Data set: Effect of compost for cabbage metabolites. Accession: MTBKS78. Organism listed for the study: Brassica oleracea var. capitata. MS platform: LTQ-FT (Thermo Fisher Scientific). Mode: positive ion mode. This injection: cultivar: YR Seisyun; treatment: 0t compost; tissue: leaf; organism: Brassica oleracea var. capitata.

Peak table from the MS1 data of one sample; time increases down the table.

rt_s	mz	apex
3325	311.992	2.7e4
3325	534.936	2.1e4
3325	611.276	9.8e3
3329	313.992	1.4e4
3331	309.986	1.1e4
3332	380.032	3.5e4
3332	405.210	2.1e4
3332	154.001	1.8e4
3332	269.948	1.8e4
3332	405.219	9.9e3
3344	380.032	2.1e4
3344	312.998	2.0e4
3348	308.008	1.3e4
3348	154.000	9.4e3
3351	312.998	2.2e4
3351	1362.764	1.4e4
3351	269.947	1.3e4
3354	307.989	1.1e4
3356	236.184	3.4e4
3356	829.890	8.7e3
3357	153.998	9.9e3
3360	380.032	2.7e4
3360	304.646	1.4e4
3362	609.238	3.9e4
3362	810.341	3.0e4
3362	812.421	2.4e4
3362	541.282	2.1e4
3362	1101.628	2.1e4
3362	811.902	1.7e4
3362	154.001	1.6e4
3362	313.992	1.4e4
3362	304.645	1.3e4
3362	269.948	1.3e4
3362	305.143	9.3e3
3363	608.266	1.2e4
3363	379.038	1.1e4
3363	153.998	1.0e4
3366	312.998	1.6e4
3378	312.998	1.9e4
3380	269.948	9.0e3
3381	310.994	8.6e3
3386	312.998	1.6e4
3387	308.004	3.6e4
3387	1101.632	1.2e4
3387	269.948	1.0e4
3392	810.341	1.5e4
3395	307.989	1.1e4
3396	265.954	4.2e4
3396	541.281	1.4e4
3396	1080.553	1.4e4
3396	265.951	9.9e3
3396	203.096	8.5e3
3398	309.004	3.7e4
3401	308.004	2.6e4
3413	311.002	3.1e4
3416	311.001	4.6e4
